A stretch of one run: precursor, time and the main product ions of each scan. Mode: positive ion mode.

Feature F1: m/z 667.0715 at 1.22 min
mz,intensity
163.0684,58
164.9199,61
228.1209,85
267.9513,92
270.9887,136
290.9336,58
311.8857,66
378.9878,122
410.8951,67
428.0509,94
438.8809,53
441.2299,67
475.9918,62
477.9900,81
558.0117,102
560.0010,53
566.0771,56
599.2369,76
622.0352,999
622.0928,134
623.0221,123
623.0604,83

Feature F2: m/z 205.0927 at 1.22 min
mz,intensity
118.0641,32
132.0789,32
144.0817,38
146.0608,164
147.0619,19
159.0914,29
170.0592,16
188.0704,999
189.0741,119

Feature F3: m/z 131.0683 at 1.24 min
mz,intensity
95.0513,248
113.0615,263
113.9647,272
131.0690,999

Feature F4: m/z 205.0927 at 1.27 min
mz,intensity
132.0792,23
144.0793,61
146.0598,212
147.0627,26
159.0909,74
160.0928,22
170.0558,19
188.0703,999
189.0742,121
205.0963,218

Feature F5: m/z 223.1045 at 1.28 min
mz,intensity
120.0781,519
133.0675,386
141.9345,257
155.9762,220
165.0535,337
166.0850,999
167.0890,235
177.0997,212
223.1078,522

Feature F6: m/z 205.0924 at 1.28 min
mz,intensity
118.0645,27
132.0807,31
144.0614,10
144.0793,28
146.0586,174
147.0630,19
159.0902,52
160.0772,15
170.0599,28
188.0701,999
189.0722,123
190.0759,13

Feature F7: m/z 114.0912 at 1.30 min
mz,intensity
97.0276,163
114.0939,999

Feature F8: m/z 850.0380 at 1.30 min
mz,intensity
227.0666,130
227.1094,145
228.1212,115
250.0594,130
261.0528,185
261.1474,157
299.9552,164
359.9480,113
400.9447,107
420.1548,168
444.0959,220
477.1268,134
485.0894,141
543.9852,143
548.5406,157
575.4820,212
695.7669,115
808.0049,999
808.9939,254
814.4004,191
834.1323,107
850.0372,460

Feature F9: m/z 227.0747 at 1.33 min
mz,intensity
117.9317,117
157.9737,140
159.9673,165
163.9480,183
183.0340,132
183.0901,119
183.1152,999
184.8987,26
185.0366,21
198.0491,200
201.8130,92
209.1938,114
210.0502,132
211.1011,114
227.0771,921

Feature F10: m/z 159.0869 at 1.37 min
mz,intensity
97.9759,82
113.9634,356
117.9548,602
141.9593,999
142.0672,567

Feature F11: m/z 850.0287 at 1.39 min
mz,intensity
188.0856,264
189.0693,287
205.0833,316
227.0845,405
228.1151,382
249.0554,372
295.9863,273
296.8609,387
341.0152,264
393.0148,420
451.9919,353
463.1172,264
503.0979,589
521.1131,330
583.0462,255
646.9915,259
675.9915,467
728.5569,302
772.1068,255
807.9925,999
808.3841,264
810.0353,349

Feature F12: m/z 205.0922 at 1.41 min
mz,intensity
132.0768,16
144.0816,26
146.0598,172
147.0633,32
159.0919,28
170.0570,19
188.0702,999
189.0739,80

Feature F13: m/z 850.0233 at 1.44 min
mz,intensity
228.1114,236
251.1080,165
329.9814,165
347.0356,216
353.9618,165
397.7682,133
499.2068,244
581.9454,162
583.9822,156
604.9623,275
639.8281,142
643.9730,139
647.6854,230
657.1153,156
675.9731,233
715.5378,153
745.0297,247
807.8654,145
807.9971,999
809.9851,148
829.1552,145
831.3460,139

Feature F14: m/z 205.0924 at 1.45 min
mz,intensity
118.0700,13
132.0816,32
133.0855,13
144.0821,37
146.0603,117
147.0372,11
152.1076,10
159.0917,49
160.0950,18
170.0584,24
170.1141,20
188.0709,999
188.1147,21
189.0745,121
189.1657,11
190.0749,19

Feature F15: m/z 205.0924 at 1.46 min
mz,intensity
76.0756,18
102.0567,29
103.0774,26
143.0770,31
143.1041,22
144.0797,35
145.0531,17
145.0889,20
146.0376,18
146.0615,245
159.0912,41
170.0606,111
170.1139,19
181.9505,21
188.0701,999
188.1269,88
189.0746,120
205.0942,179

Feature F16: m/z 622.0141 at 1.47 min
mz,intensity
165.9214,398
186.9684,398
225.9281,999
236.0312,429
248.8895,606
248.9276,298
289.9425,624
309.9504,434
311.9444,375
312.9177,303
396.1326,357
406.9586,348
413.9812,312
414.9688,326
415.9564,348
434.6991,298
436.6646,439
476.0060,375
478.0032,434
517.1879,515
540.0205,498
541.0067,312

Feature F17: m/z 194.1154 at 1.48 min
mz,intensity
148.9735,813
153.0516,999

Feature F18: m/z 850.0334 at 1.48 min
mz,intensity
214.0463,206
223.9370,141
229.0976,98
248.9182,151
305.1120,104
330.1078,124
376.9853,204
393.0471,196
445.9474,120
461.9941,112
551.0154,133
593.9767,130
638.8407,94
641.0291,104
648.2693,128
661.2473,102
720.9849,102
734.0214,114
750.4430,106
808.0099,999
808.9377,139
814.9941,98

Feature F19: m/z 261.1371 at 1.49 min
mz,intensity
86.0970,214
130.0499,93
132.1030,352
142.9375,90
150.0558,67
159.0927,71
169.0842,73
183.1065,63
185.9913,57
198.1152,106
199.1110,64
215.0909,47
235.0794,99
244.1169,287
245.1188,65
261.1384,999

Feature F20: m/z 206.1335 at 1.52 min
mz,intensity
76.0784,184
104.0792,194
124.0784,184
141.9588,154
143.0730,191
153.0899,447
163.9493,263
164.0520,176
170.1170,144
185.9761,134
186.9484,99
188.0706,999
189.0720,122
189.1340,333
204.1253,124

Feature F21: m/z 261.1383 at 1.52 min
mz,intensity
86.0976,438
129.0618,309
130.0488,358
131.0824,278
132.1015,465
133.1040,355
198.1234,290
210.0385,164
244.1196,999
245.0900,191
245.1284,492

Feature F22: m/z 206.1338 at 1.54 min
mz,intensity
103.9901,297
144.0760,268
145.9285,186
146.0583,297
158.1163,287
159.0958,261
170.0565,173
171.0592,62
188.0693,999
188.1327,222
190.9935,62

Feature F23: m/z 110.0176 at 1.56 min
mz,intensity
87.0034,284
90.0009,52
110.0206,999

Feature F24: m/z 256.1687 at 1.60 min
mz,intensity
133.0819,136
198.1089,132
239.1492,999
240.1478,433

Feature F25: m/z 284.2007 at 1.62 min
mz,intensity
85.0994,271
133.0863,267
149.0841,213
157.1236,152
199.1650,143
219.2101,107
239.1486,999
239.2943,96
240.1359,211
263.0328,179
265.2240,157
266.1598,161

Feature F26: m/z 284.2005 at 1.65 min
mz,intensity
133.0791,50
239.1494,999
240.1519,97
253.1272,56
269.1506,65
284.2011,195

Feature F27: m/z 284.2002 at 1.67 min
mz,intensity
85.0973,187
89.0595,156
125.0969,119
177.0765,99
181.0843,101
188.9235,99
221.1221,138
228.1164,129
236.9331,171
239.1483,999
239.1975,136
240.1447,92
246.9626,200
253.1322,108
265.2495,121
266.1588,233

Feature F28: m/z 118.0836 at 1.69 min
mz,intensity
91.0551,134
118.0855,999

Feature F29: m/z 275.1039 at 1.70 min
mz,intensity
117.0663,566
130.0698,592
143.1240,698
159.1032,743
205.0831,141
215.0976,212
217.1044,690
231.1685,451
257.2088,575
273.1332,619
273.1614,999
273.2128,371

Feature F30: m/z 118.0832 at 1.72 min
mz,intensity
100.1128,999

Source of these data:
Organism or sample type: Homo sapiens
Mass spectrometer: maXis
Preparation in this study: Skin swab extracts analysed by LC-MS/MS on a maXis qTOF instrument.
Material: skin swab extract
Dataset: skin swabs
